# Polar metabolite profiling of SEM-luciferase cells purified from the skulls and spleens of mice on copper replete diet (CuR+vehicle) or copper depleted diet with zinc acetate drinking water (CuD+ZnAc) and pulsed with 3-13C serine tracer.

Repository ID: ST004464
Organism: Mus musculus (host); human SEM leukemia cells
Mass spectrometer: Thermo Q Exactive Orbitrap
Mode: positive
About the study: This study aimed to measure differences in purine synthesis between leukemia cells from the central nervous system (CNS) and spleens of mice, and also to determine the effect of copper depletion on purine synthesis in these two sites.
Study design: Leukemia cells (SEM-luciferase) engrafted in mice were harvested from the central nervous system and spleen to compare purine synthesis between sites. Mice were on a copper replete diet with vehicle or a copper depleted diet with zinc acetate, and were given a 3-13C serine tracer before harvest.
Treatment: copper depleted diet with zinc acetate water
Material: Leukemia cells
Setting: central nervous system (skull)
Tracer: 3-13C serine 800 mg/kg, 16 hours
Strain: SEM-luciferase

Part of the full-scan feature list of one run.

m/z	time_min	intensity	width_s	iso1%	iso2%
202.070	6.71	1.8e5	25	-	-
207.122	6.71	1.8e5	25	-	-
337.315	6.71	1.4e5	8	-	-
432.362	6.71	1.2e5	12	-	-
188.034	6.72	8.6e5	16	-	-
97.076	6.72	4.4e5	20	-	-
136.086	6.72	3.2e5	9	-	-
185.055	6.72	1.6e5	20	-	-
126.066	6.72	1.6e5	7	-	-
138.066	6.72	1.6e5	8	-	-
214.069	6.74	3.8e5	24	-	-
182.077	6.74	2.2e5	8	-	-
119.085	6.74	2.2e5	15	-	-
169.169	6.74	2.1e5	55	-	-
135.101	6.74	1.9e5	17	-	-
512.382	6.74	1.7e5	15	-	-
158.117	6.74	1.7e5	39	-	-
366.281	6.74	1.6e5	18	-	-
149.026	6.76	1.3e6	18	-	-
164.066	6.76	7.9e5	52	-	-
172.066	6.76	3.1e5	18	-	-
112.075	6.76	2.5e5	36	-	-
117.067	6.76	1.9e5	15	-	-
74.023	6.76	1.6e5	12	-	-
214.226	6.76	1.6e5	9	-	-
283.122	6.76	1.4e5	9	-	-
256.169	6.78	1.4e5	10	-	-
163.132	6.78	1.4e5	12	-	-
811.105	6.80	4.1e5	21	51	-
168.048	6.82	5.8e5	20	-	-
186.075	6.82	2.6e5	62	-	-
118.090	6.82	1.3e5	6	-	-
267.187	6.82	1.2e5	10	-	-
204.085	6.84	6.1e5	32	-	-
162.075	6.84	5.7e5	23	-	-
362.952	6.84	4.5e5	21	-	-
145.099	6.84	2.8e5	15	-	-
687.948	6.84	2.5e5	13	-	-
365.089	6.84	2.4e5	40	-	-
832.080	6.84	2.0e5	17	-	-
255.200	6.84	2.0e5	61	-	-
175.147	6.84	1.9e5	51	-	-
686.960	6.84	1.7e5	17	-	-
203.102	6.84	1.6e5	18	-	-
196.060	6.84	1.5e5	9	-	-
386.143	6.84	1.4e5	10	-	-
810.102	6.86	1.1e6	22	-	-
291.012	6.86	8.8e5	30	-	-
296.994	6.86	2.7e5	30	-	-
128.143	6.86	1.8e5	54	-	-
340.971	6.86	1.7e5	18	-	-
609.974	6.86	1.6e5	16	-	-
178.158	6.86	1.4e5	21	-	-
218.984	6.86	1.4e5	8	-	-
160.180	6.86	1.3e5	9	-	-
252.102	6.88	6.4e5	46	-	-
247.038	6.88	2.7e5	30	-	-
428.105	6.88	2.4e5	13	-	-
350.104	6.88	2.3e5	13	-	-
636.969	6.88	2.3e5	14	-	-
344.074	6.88	2.1e5	33	-	-
211.017	6.88	1.8e5	25	-	-
256.974	6.88	1.7e5	9	-	-
321.990	6.88	1.7e5	9	-	-
151.096	6.88	1.6e5	29	-	-
325.021	6.88	1.5e5	16	-	-
401.092	6.88	1.5e5	22	-	-
95.060	6.88	1.4e5	7	-	-
228.118	6.88	1.3e5	7	-	-
362.104	6.90	1.3e6	14	16	-
73.076	6.90	9.9e5	6	-	-
569.028	6.90	2.2e5	10	-	-
442.338	6.90	2.1e5	70	-	-
537.039	6.90	1.9e5	14	-	-
429.363	6.90	1.8e5	23	-	-
347.081	6.90	1.7e5	24	-	-
300.983	6.92	1.3e6	21	-	-
181.008	6.92	6.8e5	23	-	-
565.022	6.92	6.8e5	14	-	-
445.357	6.92	6.8e5	106	-	-
213.014	6.92	5.8e5	18	-	-
305.099	6.92	5.7e5	30	-	-
302.232	6.92	4.6e5	77	-	-
538.026	6.92	3.0e5	28	-	-
211.945	6.92	2.4e5	21	-	-
234.993	6.92	1.9e5	18	-	-
157.133	6.92	1.7e5	36	-	-
714.944	6.92	1.5e5	13	-	-
356.151	6.92	1.4e5	18	-	-
366.957	6.92	1.4e5	13	-	-
118.090	6.92	1.3e5	9	-	-
209.001	6.94	7.9e5	25	-	-
285.004	6.94	6.7e5	32	-	-
515.057	6.94	3.5e5	15	-	-
164.994	6.94	3.1e5	20	-	-
650.434	6.94	2.0e5	24	-	-
101.107	6.94	2.0e5	41	-	-
370.149	6.94	1.9e5	89	-	-
370.312	6.94	1.8e5	23	-	-
298.991	6.94	1.7e5	17	-	-
